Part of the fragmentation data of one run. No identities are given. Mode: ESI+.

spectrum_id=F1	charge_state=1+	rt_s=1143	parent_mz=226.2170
              m/z интенсивность (%)
===================================
         226.2149               100
         167.1788                26
         100.1241                21
         166.1282                19
          86.1174                18
         141.1881                13
         208.1717                 9
         150.1360                 8
         209.1812                 5
         155.1763                 2
         184.2213                 2
         180.1339                 1
         142.0990                 1
         190.1383                 1
END

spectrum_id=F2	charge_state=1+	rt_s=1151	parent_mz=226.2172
              m/z интенсивность (%)
===================================
         167.1919               100
         100.1147                81
          86.1109                73
         166.1163                68
         208.1706                43
         141.1085                42
         209.2513                20
         168.1769                17
         136.1718                 9
         169.1962                 8
         184.1746                 6
         198.1480                 5
         126.0663                 5
         194.0880                 4
         127.1442                 4
         154.1272                 3
         152.0327                 2
         138.1342                 2
END

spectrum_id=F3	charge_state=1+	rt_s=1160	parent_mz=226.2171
              m/z интенсивность (%)
===================================
         167.1641               100
         166.1001                80
         100.1236                72
         141.1470                35
         150.1278                28
         208.1127                28
         209.1389                16
         123.1451                13
         127.0960                 7
         180.1788                 3
         194.2406                 2
         137.1223                 2
         190.1336                 2
END

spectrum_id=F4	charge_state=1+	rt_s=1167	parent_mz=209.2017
              m/z интенсивность (%)
===================================
         191.1217               100
         182.2173                73
         149.0568                45
         152.1138                41
         167.0772                34
         192.1734                26
         124.1593                20
         153.1886                12
         181.1417                11
         151.0958                10
         163.1586                 8
         135.1415                 6
         138.1818                 5
         113.0465                 5
         177.0827                 4
         121.0638                 3
END

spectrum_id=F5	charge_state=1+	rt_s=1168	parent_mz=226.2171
              m/z интенсивность (%)
===================================
         167.1986               100
         100.1234                67
         166.1367                61
         141.1153                36
         208.1428                31
         209.2575                16
         168.1837                15
         136.1743                 5
         180.2069                 3
         194.1204                 3
         128.1406                 2
         185.1780                 2
         142.1401                 2
         122.1129                 2
         192.2405                 2
         198.2226                 2
END

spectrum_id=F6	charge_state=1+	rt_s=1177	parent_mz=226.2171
              m/z интенсивность (%)
===================================
         226.2172               100
         167.1895                22
         166.1089                22
         100.1247                20
         208.1017                12
         141.1877                11
         209.1254                 6
         123.1050                 4
         184.2053                 3
         180.0847                 1
         152.1877                 1
         155.1550                 1
         136.1239                 1
         142.0953                 1
         198.2199                 1
         191.2256                 1
END

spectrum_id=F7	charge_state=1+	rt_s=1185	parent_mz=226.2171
              m/z интенсивность (%)
===================================
         226.2207               100
         167.2002                29
         166.1173                25
         100.0930                25
          86.1044                22
         141.1393                12
         208.1364                11
         150.1183                10
         209.2487                 6
         123.1277                 4
         184.1279                 3
          72.0945                 2
         122.1535                 1
         193.2144                 1
         192.1492                 1
         140.1676                 1
         138.0683                 1
         136.1015                 1
         100.9873                 1
         145.0396                 1
          98.1128                 1
         149.1879                 1
         113.1427                 1
         124.1277                 1
END

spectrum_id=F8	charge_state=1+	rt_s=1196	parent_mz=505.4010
              m/z интенсивность (%)
===================================
         505.3978               100
         487.4214                34
         496.8427                27
         488.4644                22
         447.3635                16
         497.5619                13
         445.2502                12
         499.3843                 8
         469.5044                 6
         405.1346                 6
         417.3026                 6
         431.3184                 6
         421.2099                 5
         355.1840                 4
         357.2704                 4
         446.3082                 4
         387.3101                 4
         375.1631                 3
         169.2002                 3
         253.1056                 3
         391.7668                 3
         473.2846                 3
         428.4268                 3
         459.2704                 3
         308.0195                 3
         470.2069                 3
         279.9362                 3
         443.3964                 3
END

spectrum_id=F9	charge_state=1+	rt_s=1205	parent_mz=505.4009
              m/z интенсивность (%)
===================================
         496.9904               100
         487.2358                86
         447.1490                45
         488.2885                45
         445.2668                40
         461.1947                18
         420.9328                16
         417.4454                15
         375.2059                14
         420.0706                12
         443.1839                12
         476.3179                11
         253.0746                11
         385.2519                10
         415.3926                10
         427.4848                10
         469.3183                 9
         446.0665                 9
         432.2325                 9
         463.1966                 9
         293.2846                 9
         303.0806                 9
         470.1038                 9
         471.3857                 8
         429.3614                 8
         411.2465                 8
         315.0925                 8
         160.9521                 8
END

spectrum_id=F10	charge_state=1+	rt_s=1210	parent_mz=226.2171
              m/z интенсивность (%)
===================================
         226.2204               100
         167.1736                26
         100.1045                25
          86.1044                22
         166.1169                21
         141.1710                12
         208.1477                 8
         150.1872                 7
         123.0658                 4
         209.2201                 4
         180.1973                 2
         140.1765                 1
          72.0536                 1
         165.1995                 1
         122.0993                 1
         126.1478                 1
          83.9805                 1
         127.0916                 1
END

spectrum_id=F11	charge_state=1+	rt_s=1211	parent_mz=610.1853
              m/z интенсивность (%)
===================================
         355.0712               100
         221.0852                30
         285.0109                21
         281.0524                19
         400.9861                15
         149.0455                14
         299.0629                14
         415.0385                11
         267.0001                10
         239.0960                 9
         418.9967                 5
         344.9781                 4
         147.0663                 3
         489.0576                 3
         326.9673                 2
         225.0438                 2
         167.0560                 2
         339.0397                 1
         341.0197                 1
END

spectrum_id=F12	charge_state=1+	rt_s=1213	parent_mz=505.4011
              m/z интенсивность (%)
===================================
         496.8483               100
         487.3921                78
         488.2626                76
         445.3198                40
         447.2939                34
         497.4643                27
         461.3021                25
         486.6571                20
         421.0584                19
         470.3336                17
         443.2204                17
         387.2026                16
         469.4424                16
         431.3064                14
         417.3675                14
         420.1544                12
         338.9606                11
         375.1562                10
         405.3416                10
         355.8923                 9
         419.4963                 8
         335.3178                 8
         281.1103                 7
         263.2602                 7
         247.1422                 7
         473.8212                 7
         223.1555                 7
         393.2709                 7
END

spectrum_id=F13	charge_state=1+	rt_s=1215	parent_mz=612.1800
              m/z интенсивность (%)
===================================
         357.0686               100
         355.0707                61
         356.0716                38
         221.0849                32
         149.0452                21
         285.0105                20
         281.0521                17
         402.9834                16
         287.0080                15
         223.0816                14
         417.0349                13
         283.0491                12
         299.0623                12
         222.0854                10
         239.0955                10
         266.9995                 9
         301.0598                 9
         286.0105                 9
         400.9848                 7
         268.9965                 6
         282.0524                 6
         147.0662                 5
         300.0634                 5
         420.9950                 5
         241.0925                 5
         401.9861                 5
         151.0419                 4
         491.0556                 4
END

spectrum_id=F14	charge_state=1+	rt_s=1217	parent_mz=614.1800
              m/z интенсивность (%)
===================================
         357.0690               100
         359.0667                56
         358.0694                44
         223.0815                27
         356.0719                23
         221.0852                20
         287.0077                20
         355.0710                18
         283.0491                18
         149.0455                17
         222.0852                13
         402.9832                13
         404.9812                12
         301.0591                12
         151.0420                11
         285.0107                10
         286.0106                 9
         403.9836                 8
         268.9967                 8
         419.0344                 8
         241.0923                 8
         288.0081                 8
         239.0957                 8
         417.0366                 7
         281.0520                 7
         282.0515                 6
         284.0492                 6
         285.0469                 5
END

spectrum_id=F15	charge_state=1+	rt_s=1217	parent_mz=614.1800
              m/z интенсивность (%)
===================================
         357.0936               100
         359.0617                64
         358.1028                48
         356.0720                26
         355.0544                21
         597.2983                13
         581.1702                 9
         283.0334                 6
         373.1066                 5
         223.0709                 3
         596.4207                 3
         375.1564                 3
         374.1672                 3
         221.1438                 2
         282.0906                 2
         285.0782                 2
         222.1891                 2
         284.0587                 2
         371.1834                 2
         268.0526                 1
         281.0971                 1
         372.1366                 1
         269.0139                 1
         493.2451                 1
         415.3614                 1
         287.0614                 1
END

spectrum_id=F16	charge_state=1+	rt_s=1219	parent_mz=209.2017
              m/z интенсивность (%)
===================================
         191.1199               100
         152.1999                54
         149.0188                42
         167.1432                36
         139.1659                24
         124.1354                16
         163.1738                12
         151.1950                12
         135.1282                10
         113.1240                 4
         125.1581                 3
END

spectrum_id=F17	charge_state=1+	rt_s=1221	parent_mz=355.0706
              m/z интенсивность (%)
===================================
         267.0538               100
         337.1747                65
         295.2665                39
         285.0391                25
         297.2145                14
         269.0364                12
         336.2884                11
         225.1340                 9
         255.2393                 9
         223.0902                 8
         209.1689                 8
         339.1808                 8
         319.2862                 8
         296.3435                 7
         251.1942                 7
         309.3467                 7
         183.1401                 6
         268.0015                 6
         281.2776                 5
         293.2619                 5
         308.7411                 5
         237.2119                 5
         338.1873                 4
         253.2893                 4
         327.1780                 4
         181.1563                 4
         313.2013                 4
         169.1285                 4
END

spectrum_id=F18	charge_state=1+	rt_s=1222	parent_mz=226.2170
              m/z интенсивность (%)
===================================
         166.0719               100
          86.1195                97
         167.1746                94
         100.1101                90
         141.1078                50
         208.1743                41
         150.1387                38
         209.2629                23
         168.1969                22
         169.2113                14
         155.1124                 9
         126.0780                 9
         165.1940                 7
         193.1940                 4
         127.1433                 3
END

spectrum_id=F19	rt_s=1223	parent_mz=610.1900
              m/z интенсивность (%)
===================================
         355.0709               100
         221.0851                23
         281.0521                13
         415.0381                10
         299.0624                10
         400.9857                 9
         285.0106                 9
         149.0453                 8
         239.0959                 7
         489.0575                 4
         266.9996                 4
         418.9964                 3
         147.0660                 2
         371.1021                 2
         344.9771                 1
         225.0442                 1
         167.0559                 1
END

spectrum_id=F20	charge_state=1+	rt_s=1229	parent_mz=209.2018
              m/z интенсивность (%)
===================================
         191.0589               100
         182.2140                78
         149.0382                55
         152.1148                49
         192.1402                33
         139.1329                31
         167.0756                25
         153.1065                19
         100.1093                17
         151.0326                 7
         181.0766                 7
         113.0884                 4
         111.0694                 3
         168.0904                 3
END

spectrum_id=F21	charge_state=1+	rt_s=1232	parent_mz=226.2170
              m/z интенсивность (%)
===================================
         167.1588               100
          86.1219                91
         100.1067                86
         166.1149                86
         141.1026                54
         208.2483                33
         150.1054                30
         123.1506                20
         209.1258                17
         184.1861                 8
         155.1904                 6
         126.1374                 6
         169.1980                 6
         193.2143                 5
         152.1418                 4
         122.1549                 2
END

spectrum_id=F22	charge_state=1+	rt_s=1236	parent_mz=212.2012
              m/z интенсивность (%)
===================================
          86.1136               100
         194.1216                34
         152.1681                26
         153.1379                20
         123.1369                19
         154.1550                13
         127.1358                10
         140.1358                 9
         108.1322                 8
         126.1572                 7
         166.1960                 6
         164.1849                 4
          83.0198                 4
         169.2041                 4
         184.2000                 3
          58.0663                 3
          96.0036                 2
         177.1910                 2
         130.0714                 2
         138.0549                 2
         171.1430                 2
         180.0485                 2
         154.9972                 2
         136.1583                 2
         113.0992                 2
         157.0887                 2
         110.0828                 2
         162.1837                 1
END

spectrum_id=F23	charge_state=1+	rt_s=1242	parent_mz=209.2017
              m/z интенсивность (%)
===================================
         191.1072               100
         149.1044                58
         152.1147                52
         192.2290                34
         167.1527                27
         124.1252                26
         100.1057                22
         151.1336                19
         181.1209                 8
         138.1625                 8
         173.1698                 6
         135.1257                 6
         168.1250                 4
          99.0542                 4
         111.1522                 4
END

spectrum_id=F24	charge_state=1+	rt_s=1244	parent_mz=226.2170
              m/z интенсивность (%)
===================================
         167.1757               100
         100.1284                86
         166.1317                74
         141.1121                43
         150.1705                34
         208.1709                27
         168.1996                19
         209.1911                18
         123.1487                15
         169.1014                 9
         184.0632                 8
         180.1396                 4
         140.1181                 4
         136.1500                 3
         128.0488                 3
         101.1378                 3
         152.1725                 3
         124.1140                 3
END

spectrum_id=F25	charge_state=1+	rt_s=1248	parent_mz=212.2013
              m/z интенсивность (%)
===================================
         100.1255               100
         152.1943                85
         194.2337                75
         170.1869                35
         154.1695                26
         166.2017                14
         179.1541                13
          58.0557                10
         127.1575                 9
         155.9487                 8
         112.1297                 7
          69.0837                 4
         168.1037                 3
END

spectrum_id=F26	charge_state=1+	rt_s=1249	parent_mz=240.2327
              m/z интенсивность (%)
===================================
         100.1176               100
         180.0851                40
         222.1968                31
         182.2328                16
         123.1568                 9
         155.0933                 7
         166.1457                 5
         194.2170                 5
         198.1846                 4
         133.0853                 4
         212.1962                 4
         143.1557                 3
END

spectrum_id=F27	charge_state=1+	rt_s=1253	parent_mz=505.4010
              m/z интенсивность (%)
===================================
         496.8376               100
         487.4774                68
         497.5309                38
         488.3809                38
         445.2437                32
         421.0056                25
         447.1724                20
         486.8558                17
         417.3003                17
         423.1880                15
         461.1150                13
         420.2126                12
         443.2761                11
         469.2016                10
         375.2957                10
         296.2632                 9
         387.1498                 8
         271.1930                 8
         470.2239                 8
         449.6726                 7
         365.3659                 7
         356.0898                 7
         355.1638                 7
         459.3145                 6
         299.1886                 6
         385.3954                 6
         448.3267                 6
         347.3206                 5
END

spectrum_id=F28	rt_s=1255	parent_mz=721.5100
              m/z интенсивность (%)
===================================
         637.0852               100
         661.3204                94
         703.5633                77
         647.7745                67
         283.3174                55
         629.5320                54
         595.3375                51
         659.4916                51
         689.2590                49
         643.7232                47
         413.3781                47
         631.5299                46
         401.4228                43
         571.1439                42
         704.3897                41
         431.3353                39
         399.2287                38
         601.8952                37
         553.1733                37
         495.6049                37
         685.4801                37
         713.0057                32
         663.8182                32
         493.4472                32
         272.1737                31
         686.7502                30
         391.2671                30
         589.6001                29
END

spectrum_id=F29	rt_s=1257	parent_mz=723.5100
              m/z интенсивность (%)
===================================
         705.5485               100
         664.5212                96
         706.4998                78
         663.5139                66
         637.8667                 9
         665.2905                 8
         704.7598                 7
         678.9990                 6
         573.2252                 6
         509.2573                 5
         713.8268                 5
         662.5482                 5
         623.1614                 5
         607.4151                 5
         687.4433                 4
         535.2589                 4
         593.4020                 4
         579.4163                 4
         641.1663                 4
         442.9402                 4
         595.3577                 3
         537.3076                 3
         507.2657                 3
         635.4454                 3
         599.5412                 3
         625.5267                 3
         622.2324                 3
         477.0861                 3
END

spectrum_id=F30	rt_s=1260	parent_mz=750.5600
              m/z интенсивность (%)
===================================
         663.5527               100
         732.7918                88
         665.3474                61
         690.5197                59
         692.4318                53
         733.7175                53
         731.8206                46
         691.4099                36
         715.5108                27
         677.2391                22
         634.4955                22
         719.0595                20
         666.1974                20
         714.5141                19
         664.5400                18
         389.3081                16
         693.3544                16
         741.2294                16
         618.5553                16
         353.2761                15
         575.3608                15
         661.1369                14
         686.8027                14
         494.2968                14
         414.3640                13
         546.0424                13
         439.2917                12
         533.1438                12
END

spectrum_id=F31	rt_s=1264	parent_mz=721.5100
              m/z интенсивность (%)
===================================
         661.5746               100
         591.4926                91
         663.4155                65
         703.5582                60
         679.6077                48
         593.5253                44
         419.4730                42
         677.1682                41
         625.1490                40
         461.3489                40
         405.1835                39
         379.1718                37
         636.0495                35
         535.4225                34
         690.2640                34
         222.9901                32
         639.4722                28
         647.3456                26
         575.7626                25
         702.5089                25
         633.1825                24
         533.4691                24
         675.5002                23
         603.4352                21
         590.0999                20
         656.7828                20
         612.9534                20
         695.1541                19
END

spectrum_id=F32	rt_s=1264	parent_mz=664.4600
              m/z интенсивность (%)
===================================
         552.3333               100
         608.3959                60
         496.2708                57
         495.2675                23
         551.3301                23
         664.4608                10
         607.3937                 6
         440.2069                 3
         439.2095                 1
         647.5521                 1
END

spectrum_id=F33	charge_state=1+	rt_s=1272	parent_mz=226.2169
              m/z интенсивность (%)
===================================
          86.1055               100
         167.1680                92
         166.1012                83
         141.1565                59
         150.1306                36
         208.1522                34
         168.2083                22
         209.2185                18
         123.1511                17
         184.2168                11
         180.1820                 7
          72.1040                 6
         127.1331                 5
         136.1672                 4
         122.1510                 4
         155.1477                 4
         140.1744                 4
         185.0475                 2
END

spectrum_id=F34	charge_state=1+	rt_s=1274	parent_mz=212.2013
              m/z интенсивность (%)
===================================
          86.0805               100
         100.1278                61
         141.1058                49
         153.2024                36
         152.1674                29
         194.0911                21
         154.1516                17
         195.1841                15
         170.1383                14
         108.0817                11
         136.1321                11
         155.1498                 7
          58.0335                 6
         127.1041                 5
         128.1493                 4
         148.1445                 4
         180.1192                 4
         179.1872                 3
         124.1400                 3
         137.0636                 3
         114.1155                 3
         122.1089                 3
         176.1784                 2
         112.0914                 2
         140.1730                 2
         142.0830                 2
         126.1682                 2
         124.8352                 2
END

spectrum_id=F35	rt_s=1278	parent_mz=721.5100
              m/z интенсивность (%)
===================================
         703.5127               100
         661.4962                98
         663.4457                60
         704.7703                51
         647.6141                33
         636.1216                33
         591.3542                28
         633.4787                23
         637.1399                22
         677.3751                22
         525.1846                19
         691.6674                19
         685.2412                18
         575.7291                17
         383.3042                15
         560.6903                14
         387.1829                13
         535.4150                13
         422.1402                13
         333.1635                13
         579.1299                13
         662.7428                13
         477.4597                12
         403.1415                12
         485.1245                12
         684.0546                12
         521.3571                11
         551.5403                11
END

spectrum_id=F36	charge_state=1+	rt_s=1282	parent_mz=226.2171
              m/z интенсивность (%)
===================================
         100.0904               100
          86.1020                85
         167.1742                72
         166.0883                58
         141.1234                40
         208.1896                30
         150.1677                24
         123.0677                12
         169.2015                10
         209.1173                10
         165.0045                 4
         126.0876                 3
         154.1573                 3
         180.1314                 3
         143.1477                 2
         122.1248                 2
         124.0153                 2
         144.1915                 2
END

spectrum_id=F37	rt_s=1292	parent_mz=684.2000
              m/z интенсивность (%)
===================================
         429.0901               100
         355.0711                94
         341.0189                90
         359.0298                70
         221.0851                45
         225.0437                24
         149.0454                20
         281.0522                17
         239.0958                14
         400.9859                14
         299.0628                12
         285.0107                11
         475.0053                 8
         295.1044                 7
         489.0571                 7
         207.0331                 6
         223.0645                 6
         147.0660                 5
         266.9996                 4
         415.0384                 4
         418.9960                 4
         167.0560                 3
         342.9976                 2
         209.0127                 1
         373.0819                 1
         324.9887                 1
         563.0740                 1
END

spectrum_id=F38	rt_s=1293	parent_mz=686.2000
              m/z интенсивность (%)
===================================
         431.0882               100
         357.0688                71
         341.0188                67
         355.0709                65
         343.0166                62
         221.0850                52
         429.0900                51
         361.0272                51
         359.0297                49
         356.0719                35
         342.0194                35
         430.0909                34
         149.0453                27
         225.0436                27
         360.0305                27
         223.0805                17
         239.0957                17
         281.0518                16
         222.0859                15
         402.9836                12
         477.0034                11
         299.0623                10
         227.0399                10
         285.0099                 9
         283.0490                 9
         491.0560                 7
         207.0335                 7
         295.1038                 7
END

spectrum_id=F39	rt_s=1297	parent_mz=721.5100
              m/z интенсивность (%)
===================================
         663.3887               100
         661.4464                98
         703.7746                75
         591.4502                59
         704.7699                44
         647.4126                43
         637.0980                43
         703.0879                42
         636.1805                38
         677.4530                32
         633.4747                30
         589.3254                29
         662.6825                28
         375.3365                26
         622.1264                24
         684.5499                24
         635.1259                23
         557.4885                22
         713.5524                21
         575.3729                21
         605.2142                21
         225.1137                21
         675.6866                21
         531.5598                20
         690.6123                20
         678.2405                19
         505.0540                19
         683.3298                18
END

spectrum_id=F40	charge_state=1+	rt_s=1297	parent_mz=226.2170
              m/z интенсивность (%)
===================================
          86.1124               100
         166.1297                97
         167.1818                94
         141.1579                62
         208.1431                35
         150.0973                26
         123.0706                21
         209.1697                15
         169.2157                 9
          72.0880                 8
         127.1441                 5
         126.0901                 3
         148.1276                 3
         185.0966                 2
END

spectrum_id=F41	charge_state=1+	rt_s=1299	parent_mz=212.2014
              m/z интенсивность (%)
===================================
         100.0966               100
         141.1681                80
         152.1489                62
         153.1201                49
         195.2205                28
         170.1371                23
         127.1420                12
         142.1288                10
         155.1320                 9
         180.1644                 8
         124.1389                 7
         166.1789                 7
         138.1160                 6
         169.1772                 6
          58.0741                 6
         126.1409                 5
         179.2201                 4
         113.1416                 4
         148.0040                 4
         128.1610                 4
         176.1987                 3
         100.9025                 3
         114.1503                 3
         125.0675                 3
         136.1160                 3
          85.1066                 2
         177.1389                 2
         111.0659                 2
END

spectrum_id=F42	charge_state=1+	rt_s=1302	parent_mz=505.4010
              m/z интенсивность (%)
===================================
         505.3935               100
         496.8555                35
         487.3564                29
         488.2593                20
         447.4103                14
         445.2762                13
         497.6024                10
         421.1312                 8
         419.8847                 6
         461.3263                 5
         431.3409                 4
         470.3686                 4
         448.1619                 4
         446.2930                 4
         345.2657                 3
         429.3970                 3
         363.2615                 3
         423.1643                 3
         341.3599                 3
         418.4276                 3
         469.4405                 3
         367.8173                 3
         355.0805                 3
         375.3656                 3
         387.3500                 2
         377.1235                 2
         405.2309                 2
         449.3477                 2
END

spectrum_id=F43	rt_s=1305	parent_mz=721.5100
              m/z интенсивность (%)
===================================
         703.3287               100
         661.4470                79
         636.3846                47
         685.5092                34
         704.5399                31
         663.1833                28
         591.5361                26
         533.3611                25
         571.2578                22
         535.4978                20
         465.3492                19
         633.5049                18
         677.4230                18
         493.3788                17
         647.4864                15
         635.4941                15
         686.6446                15
         709.5753                14
         639.2155                14
         605.3917                13
         676.1485                12
         658.2693                11
         572.1799                11
         581.9094                11
         692.0513                11
         620.3229                11
         547.2126                 9
         695.4795                 9
END

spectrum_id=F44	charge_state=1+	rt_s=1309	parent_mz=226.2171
              m/z интенсивность (%)
===================================
         167.1713               100
         166.1593                91
         141.1494                71
         208.2481                40
         168.1777                26
         209.1857                15
         155.1880                 9
         180.2105                 9
         165.2086                 7
         140.1814                 7
         152.1088                 5
         142.1066                 4
         136.1338                 3
         185.0623                 3
          57.9826                 3
         125.1100                 3
END

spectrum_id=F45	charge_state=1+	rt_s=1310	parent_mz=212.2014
              m/z интенсивность (%)
===================================
          72.0866               100
         100.1346                97
         141.1081                85
         152.1625                61
         123.1391                28
         195.1924                15
         154.1983                15
         127.1588                15
         170.1330                12
         169.1667                12
         108.1139                11
         184.2392                 9
         166.1938                 8
         138.1568                 8
         136.1339                 8
         124.0839                 7
         142.1490                 7
         148.0543                 6
         112.1392                 5
         111.0867                 3
         176.1496                 3
         150.0426                 2
         178.0876                 2
         128.0583                 2
         170.8894                 2
          58.0859                 2
         156.0300                 2
END

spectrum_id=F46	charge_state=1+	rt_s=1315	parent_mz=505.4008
              m/z интенсивность (%)
===================================
         497.0748               100
         487.4877                56
         447.2308                33
         445.3189                33
         488.3000                32
         469.2043                12
         421.0253                10
         419.9471                10
         486.8484                10
         417.2887                 9
         375.2381                 9
         377.2753                 8
         431.2847                 8
         461.1837                 7
         462.1046                 7
         320.2413                 7
         355.1684                 6
         358.9560                 6
         332.2240                 6
         446.1768                 6
         387.1297                 6
         267.7076                 5
         235.1147                 5
         441.2781                 5
         448.3168                 5
         405.0830                 5
         393.2206                 5
         443.3759                 5
END

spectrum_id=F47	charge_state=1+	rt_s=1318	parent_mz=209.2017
              m/z интенсивность (%)
===================================
         191.0424               100
         182.1853                71
         152.1901                68
         149.0118                50
         139.1424                43
         167.1013                41
         153.1413                24
         163.2109                11
         181.0487                 9
         166.2088                 8
         135.0812                 8
         206.1717                 8
         151.1698                 6
         165.1909                 4
         173.1436                 4
END

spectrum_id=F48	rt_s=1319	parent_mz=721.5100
              m/z интенсивность (%)
===================================
         661.3279               100
         703.3996                89
         663.5432                70
         704.3668                57
         635.9813                48
         662.2803                33
         591.3639                27
         639.1926                26
         633.1719                23
         690.8207                23
         637.0628                22
         387.1804                21
         647.4691                20
         685.1622                19
         678.5624                19
         702.7441                18
         563.4811                16
         575.3302                16
         601.4737                15
         571.3469                15
         648.2946                14
         435.3210                14
         691.4603                13
         493.2836                13
         409.3239                13
         531.4623                13
         553.3307                13
         439.2167                12
END

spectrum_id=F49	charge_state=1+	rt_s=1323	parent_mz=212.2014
              m/z интенсивность (%)
===================================
         100.1190               100
         141.1281                69
         152.1565                66
          72.0821                65
         194.1349                46
         195.2260                23
         127.1717                10
         169.1591                 7
         179.2089                 7
         124.0632                 6
         180.2159                 5
         136.0953                 4
         177.1804                 2
         128.1461                 2
END

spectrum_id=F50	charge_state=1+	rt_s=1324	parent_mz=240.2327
              m/z интенсивность (%)
===================================
         240.2315               100
         181.1636                20
         100.1077                19
         141.0800                 5
         180.1824                 4
         223.2038                 3
         222.1194                 3
          86.0782                 3
         182.2352                 3
         183.1890                 1
         152.1764                 1
END

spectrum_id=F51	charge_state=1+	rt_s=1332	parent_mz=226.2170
              m/z интенсивность (%)
===================================
         100.0893               100
          86.1094                89
         166.1073                83
         167.1636                79
         141.1106                52
         208.1404                36
         150.1765                26
         123.0897                16
         209.2677                15
         168.1896                14
         184.2144                 8
         180.0434                 7
         169.2206                 7
         126.0861                 7
         127.1697                 4
         155.1992                 4
         193.0966                 3
         136.1496                 3
         185.0588                 2
END

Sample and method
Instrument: LTQ Velos ETD
Sample: method: lipidomics LC-MS/MS positive mode; run type: blank
Data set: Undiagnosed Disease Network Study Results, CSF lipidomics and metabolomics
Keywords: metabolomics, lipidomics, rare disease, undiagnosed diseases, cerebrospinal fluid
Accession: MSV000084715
